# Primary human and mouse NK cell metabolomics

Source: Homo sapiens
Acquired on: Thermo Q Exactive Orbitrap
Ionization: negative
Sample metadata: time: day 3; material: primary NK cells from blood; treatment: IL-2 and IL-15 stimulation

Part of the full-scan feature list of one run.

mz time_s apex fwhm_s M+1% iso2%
392.861 1293 9.1e3 60 - -
150.958 1293 6.1e3 70 - -
145.122 1293 5.2e3 20 - -
194.951 1297 9.8e4 346 - -
332.907 1297 7.8e3 74 - -
207.137 1297 5.2e3 33 - -
194.963 1300 2.5e4 260 - -
166.060 1300 1.7e4 97 - -
210.916 1304 6.0e3 24 - -
260.935 1304 5.9e3 46 - -
337.866 1304 5.4e3 43 - -
294.922 1307 1.2e4 291 - -
207.101 1307 6.1e3 37 - -
126.018 1307 5.4e3 30 - -
94.982 1310 8.0e3 27 - -
296.882 1310 5.9e3 30 - -
247.910 1314 5.6e3 43 - -
90.932 1317 1.1e4 392 - -
215.091 1317 6.7e3 43 - -
239.948 1317 6.5e3 13 - -
122.034 1320 2.4e4 118 - -
304.919 1320 1.6e4 388 - -
354.889 1320 9.0e3 372 - -
434.839 1320 8.9e3 57 - -
166.047 1320 8.5e3 56 - -
227.914 1320 8.0e3 60 - -
120.044 1320 6.6e3 60 - -
412.867 1320 5.8e3 20 - -
312.913 1323 9.3e3 20 - -
340.907 1323 9.0e3 33 - -
366.886 1323 8.5e3 50 - -
123.900 1323 8.3e3 104 - -
226.107 1323 5.7e3 43 - -
162.959 1327 2.1e5 133 - -
190.942 1327 1.3e4 388 - -
280.941 1327 7.5e3 57 - -
440.856 1327 6.9e3 37 - -
294.910 1330 3.7e4 342 - -
258.946 1330 2.1e4 340 - -
150.054 1330 6.7e3 66 - -
224.946 1330 6.6e3 87 - -
290.901 1330 6.6e3 37 - -
337.878 1330 6.2e3 43 - -
313.901 1330 5.8e3 30 - -
120.971 1333 1.8e5 402 - -
340.895 1333 1.2e4 364 - -
184.107 1333 7.5e3 178 - -
172.096 1333 7.2e3 215 - -
153.090 1333 6.4e3 60 - -
122.034 1337 2.5e4 23 - -
96.996 1337 8.5e3 277 - -
173.968 1337 8.2e3 225 - -
483.944 1337 7.1e3 50 - -
134.984 1340 3.7e4 360 - -
274.924 1340 1.9e4 346 - -
154.979 1340 5.8e3 36 - -
152.982 1344 4.1e4 246 - -
208.952 1344 1.9e4 305 - -
234.956 1344 1.4e4 298 - -
127.038 1344 8.3e3 80 - -
105.054 1344 6.5e3 40 - -
492.832 1344 6.2e3 13 - -
125.096 1344 5.4e3 27 - -
410.833 1347 8.6e3 34 - -
288.893 1350 1.0e4 232 - -
94.007 1350 9.1e3 225 - -
388.028 1350 9.0e3 236 - -
374.870 1350 6.7e3 20 - -
297.045 1350 6.2e3 43 - -
332.907 1350 5.8e3 23 - -
215.055 1350 5.3e3 30 - -
251.946 1353 1.7e4 283 - -
232.948 1353 1.5e4 195 - -
166.045 1353 1.4e4 84 - -
158.942 1353 8.3e3 57 - -
178.053 1353 7.2e3 57 - -
252.954 1353 5.9e3 20 - -
168.959 1357 3.6e4 246 - -
135.018 1357 8.0e3 33 - -
192.974 1360 2.5e4 260 - -
288.069 1360 1.5e4 293 - -
292.915 1360 1.5e4 195 - -
75.993 1360 1.3e4 395 - -
174.939 1360 7.9e3 47 - -
214.925 1360 5.4e3 20 - -
112.934 1364 1.5e4 235 - -
123.018 1364 1.4e4 117 - -
140.045 1364 1.1e4 143 - -
141.029 1364 8.5e3 84 - -
181.060 1364 7.9e3 229 - -
128.070 1364 7.1e3 57 - -
114.950 1367 5.1e4 229 - -
272.916 1367 1.2e4 124 - -
312.910 1367 1.2e4 178 - -
158.974 1367 1.1e4 375 - -
134.980 1367 1.0e4 175 - -
133.983 1367 9.2e3 171 - -
174.973 1367 9.0e3 246 - -
154.060 1367 7.7e3 47 - -
85.003 1367 7.4e3 27 - -
90.970 1370 2.1e5 402 - -
156.941 1370 1.4e5 391 - -
140.964 1370 1.0e5 395 12 -
74.992 1370 9.5e4 402 - -
148.960 1370 5.7e4 134 - -
132.983 1370 3.6e4 198 - -
172.975 1370 2.9e4 250 - -
238.947 1370 2.8e4 280 - -
268.070 1370 2.4e4 63 - -
214.932 1370 2.1e4 134 - -
188.953 1370 2.1e4 229 - -
346.875 1370 1.9e4 385 - -
256.889 1370 1.8e4 202 - -
76.990 1370 1.6e4 402 - -
372.874 1370 1.2e4 134 - -
190.917 1370 1.1e4 239 - -
150.958 1370 9.4e3 40 - -
152.969 1370 9.3e3 50 - -
266.037 1370 9.2e3 117 - -
330.007 1374 2.3e4 181 - -
134.959 1374 2.1e4 134 - -
305.993 1374 1.9e4 70 - -
196.934 1374 1.6e4 385 - -
290.015 1374 1.3e4 137 - -
264.036 1374 1.1e4 67 - -
148.050 1377 5.4e4 83 - -
122.034 1377 4.6e4 43 - -
121.039 1377 3.6e4 63 - -
107.023 1377 2.9e4 117 - -
95.023 1377 2.3e4 90 - -
173.956 1377 1.9e4 26 - -
164.045 1377 1.9e4 77 - -
108.018 1377 1.9e4 73 - -
135.055 1377 1.9e4 37 - -
152.045 1377 1.8e4 80 - -
119.023 1377 1.8e4 86 - -
160.050 1377 1.6e4 43 - -
371.964 1377 1.5e4 205 - -
150.029 1377 1.3e4 106 - -
138.029 1377 1.3e4 157 - -
153.029 1377 1.2e4 110 - -
100.924 1377 1.0e4 46 - -
115.050 1377 8.9e3 188 - -
227.200 1380 2.0e5 13 14 -
221.153 1380 1.9e5 13 - -
172.956 1380 1.7e5 23 - -
281.247 1380 1.4e5 13 21 -
220.145 1380 1.3e5 16 - -
207.137 1380 1.3e5 13 - -
292.190 1380 1.3e5 13 - -
154.946 1380 1.2e5 23 - -
339.198 1380 1.2e5 13 - -
148.951 1380 1.0e5 13 - -
312.010 1380 9.7e4 19 - -
253.143 1380 8.7e4 13 - -
241.216 1380 7.4e4 13 - -
297.151 1380 7.1e4 13 - -
269.247 1380 6.8e4 13 - -
377.981 1380 5.6e4 19 - -
271.226 1380 5.0e4 13 - -
134.034 1380 4.5e4 70 - -
336.866 1380 4.1e4 334 - -
234.148 1380 4.0e4 13 - -
299.257 1380 4.0e4 13 - -
417.973 1380 3.3e4 16 - -
297.242 1380 3.2e4 16 - -
354.876 1380 2.9e4 348 - -
194.081 1380 2.7e4 16 - -
351.190 1380 2.7e4 13 - -
275.090 1380 2.6e4 13 - -
281.149 1380 2.6e4 19 - -
151.075 1380 2.3e4 19 - -
124.050 1380 2.2e4 63 - -
279.231 1380 2.1e4 26 - -
436.824 1380 1.7e4 20 - -
194.938 1380 1.7e4 77 - -
133.039 1380 1.7e4 46 - -
483.944 1380 1.7e4 13 - -
156.953 1380 1.5e4 26 - -
382.204 1380 1.4e4 26 - -
155.945 1380 1.3e4 16 - -
315.884 1380 1.3e4 218 - -
447.993 1380 1.3e4 164 - -
174.953 1380 1.2e4 16 - -
148.061 1380 1.2e4 271 - -
127.941 1380 1.1e4 23 - -
170.117 1383 1.5e5 23 - -
331.266 1383 9.0e4 43 - -
314.884 1383 7.5e4 276 - -
133.064 1383 6.8e4 16 - -
334.310 1383 5.9e4 13 - -
352.320 1383 3.7e4 13 - -
118.039 1383 3.1e4 37 - -
212.164 1383 2.9e4 26 - -
198.148 1383 2.6e4 16 - -
166.045 1383 2.2e4 33 - -
414.843 1383 2.0e4 30 - -
149.045 1383 1.7e4 83 - -
330.920 1383 1.6e4 77 - -
321.009 1383 1.5e4 26 - -
290.901 1383 1.4e4 20 - -
224.929 1383 1.2e4 43 - -
212.092 1383 1.0e4 26 - -
171.999 1383 9.6e3 40 - -
109.039 1386 1.6e5 107 6 -
136.941 1386 1.4e5 57 - -
235.180 1386 9.5e4 16 - -
132.055 1386 9.2e4 36 - -
107.035 1386 8.6e4 33 - -
364.356 1386 8.6e4 10 - -
184.936 1386 7.9e4 101 - -
310.310 1386 6.7e4 10 - -
74.989 1386 6.7e4 50 - -
91.028 1386 5.8e4 40 - -
120.055 1386 5.3e4 57 - -
105.044 1386 4.5e4 47 - -
136.050 1386 4.5e4 57 - -
130.039 1386 4.0e4 40 - -
145.050 1386 3.6e4 36 - -
108.020 1386 3.3e4 26 - -
121.050 1386 3.1e4 36 - -
131.035 1386 2.8e4 23 - -
175.061 1386 2.7e4 33 - -
133.050 1386 2.7e4 36 - -
107.043 1386 2.3e4 67 - -
82.039 1386 2.2e4 114 - -
147.066 1386 2.2e4 26 - -
329.923 1386 2.2e4 90 - -
163.038 1386 2.0e4 16 - -
162.065 1386 1.9e4 40 - -
81.044 1386 1.7e4 161 - -
138.066 1386 1.7e4 43 - -
146.034 1386 1.6e4 60 - -
202.071 1386 1.5e4 43 - -
116.024 1386 1.4e4 36 - -
177.076 1386 1.3e4 36 - -
78.965 1386 1.3e4 151 - -
380.860 1386 1.2e4 205 - -
190.072 1386 1.2e4 26 - -
420.852 1386 1.1e4 175 - -
296.874 1386 1.0e4 46 - -
140.034 1386 8.6e3 241 - -
332.896 1386 8.3e3 83 - -
246.056 1386 7.9e3 17 - -
123.900 1390 9.6e4 27 - -
146.964 1390 8.1e4 16 - -
248.972 1390 4.5e4 20 - -
125.899 1390 3.2e4 30 - -
163.061 1390 3.0e4 43 - -
251.030 1390 2.3e4 17 - -
92.020 1390 1.8e4 53 - -
183.080 1393 2.5e4 17 - -
392.861 1393 2.4e4 47 - -
273.075 1393 2.3e4 91 - -
105.934 1393 2.2e4 47 - -
366.372 1393 1.6e4 17 - -
127.946 1393 1.1e4 41 - -
496.834 1393 9.8e3 20 - -
328.923 1397 1.5e5 73 - -
406.900 1397 6.6e4 40 23 -
126.903 1397 4.4e4 64 - -
273.882 1397 4.2e4 27 - -
186.932 1397 2.7e4 97 - -
111.007 1397 2.7e4 30 - -
242.871 1397 1.7e4 91 - -
310.913 1397 1.6e4 36 - -
484.876 1397 1.0e4 27 - -
166.063 1397 1.0e4 44 - -
276.942 1397 9.3e3 34 - -
272.882 1400 1.8e5 30 - -
191.018 1400 1.1e5 30 - -
116.933 1400 9.9e4 40 - -
118.007 1400 7.1e4 40 - -
96.976 1400 5.3e4 887 - -
110.938 1400 3.0e4 67 - -
229.997 1400 2.5e4 40 - -
232.923 1400 2.2e4 53 - -
350.858 1400 1.9e4 27 - -
274.879 1400 1.8e4 24 - -
77.968 1400 1.7e4 111 - -
510.873 1400 1.6e4 34 - -
141.936 1400 1.5e4 98 - -
432.896 1400 1.3e4 31 - -
164.894 1400 1.3e4 119 - -
224.081 1400 1.3e4 41 - -
388.889 1400 1.0e4 20 - -
316.845 1400 7.4e3 20 - -
135.949 1400 7.1e3 34 - -
150.054 1400 6.7e3 41 - -
109.940 1403 8.2e4 105 - -
396.023 1403 6.8e4 85 14 44
139.936 1403 5.7e4 101 - -
111.936 1403 3.5e4 101 - -
150.000 1403 2.0e4 30 - -
96.983 1403 1.4e4 125 - -
396.863 1403 7.3e3 41 - -
167.052 1407 2.1e4 104 - -
159.892 1407 2.1e4 125 - -
108.020 1407 1.4e4 24 - -
335.900 1407 1.0e4 95 - -
257.923 1410 3.0e4 185 - -
162.892 1410 2.9e4 162 - -
160.891 1410 2.1e4 125 - -
358.878 1410 2.0e4 152 - -
161.892 1410 1.3e4 108 - -
274.904 1410 1.1e4 27 - -
169.052 1410 6.9e3 27 - -
336.896 1413 3.3e4 129 26 -
156.893 1413 2.2e4 95 - -
259.919 1413 2.0e4 198 - -
158.891 1413 1.4e4 81 - -
195.112 1413 8.2e3 64 - -
260.917 1417 1.2e4 165 - -
470.006 1420 1.7e4 235 - -
440.870 1420 1.2e4 125 - -
291.198 1424 6.0e3 47 - -
403.028 1427 2.9e4 54 - -
308.971 1427 2.6e4 61 - -
385.017 1427 1.8e4 54 - -
306.971 1430 3.2e4 61 - -
329.157 1430 5.8e3 37 - -
405.028 1434 1.8e4 64 - -
141.001 1434 8.4e3 208 - -
379.907 1434 7.4e3 115 - -
199.005 1434 7.0e3 71 - -
135.938 1434 6.9e3 37 - -
183.003 1434 5.9e3 27 - -
387.017 1437 1.2e4 51 - -
129.998 1441 7.6e3 71 - -
275.934 1441 6.8e3 85 - -
356.169 1441 6.7e3 37 - -
125.899 1444 1.1e4 34 - -
439.873 1444 7.3e3 37 - -
139.038 1444 7.3e3 51 - -
285.206 1444 7.3e3 31 - -
146.044 1448 1.7e4 175 - -
380.903 1448 1.5e4 129 - -
166.064 1448 7.8e3 34 - -
183.065 1448 6.1e3 31 - -
241.179 1448 5.9e3 27 - -
131.035 1454 1.3e4 121 - -
326.186 1454 1.0e4 241 - -
281.901 1454 9.6e3 211 - -
207.101 1454 7.2e3 65 - -
160.050 1454 6.2e3 27 - -
241.107 1454 5.8e3 17 - -
167.106 1454 5.7e3 41 - -
302.926 1458 1.7e4 178 - -
177.077 1458 9.7e3 61 - -
135.055 1458 9.6e3 115 - -
242.102 1458 6.9e3 61 - -
321.893 1461 8.4e3 168 - -
309.170 1461 6.7e3 68 - -
462.851 1461 6.7e3 37 - -
314.138 1461 6.3e3 71 - -
216.087 1464 6.5e3 24 - -
277.182 1464 6.3e3 61 - -
282.898 1464 5.9e3 41 - -
163.986 1468 1.1e4 215 - -
264.159 1468 6.9e3 81 - -
337.896 1468 6.1e3 24 - -
301.930 1471 1.0e4 135 - -
402.885 1471 9.5e3 155 - -
109.003 1475 2.1e4 144 - -
95.012 1475 6.3e3 14 - -
171.010 1475 6.2e3 58 - -
242.960 1478 1.5e4 162 - -
186.964 1478 9.0e3 211 - -
267.142 1478 7.8e3 67 - -
237.075 1478 6.6e3 115 - -
200.949 1481 9.3e3 175 - -
145.085 1481 7.6e3 200 - -
296.112 1481 7.1e3 128 - -
125.898 1481 6.6e3 17 - -
167.052 1485 1.8e4 17 - -
183.137 1485 5.5e3 34 - -
183.065 1488 5.8e3 24 - -
246.056 1492 7.4e3 51 - -
117.065 1492 7.3e3 64 - -
211.132 1492 6.3e3 158 - -
293.149 1492 5.9e3 54 - -
155.089 1495 7.7e3 105 - -
94.982 1495 7.0e3 20 - -
224.929 1495 6.5e3 30 - -
212.092 1499 7.3e3 141 - -
214.143 1499 6.7e3 88 - -
259.105 1499 6.6e3 34 - -
224.081 1499 5.6e3 41 - -
125.023 1502 6.5e3 113 - -
145.050 1505 1.6e4 105 - -
134.071 1505 5.6e3 37 - -
197.091 1505 5.4e3 44 - -
125.898 1508 1.0e4 54 - -
128.070 1508 7.2e3 40 - -
167.052 1512 1.9e4 37 - -
324.908 1512 1.0e4 212 - -
309.170 1512 5.8e3 53 - -
195.112 1515 6.3e3 30 - -
285.205 1515 5.8e3 60 - -
247.136 1519 9.1e3 268 - -
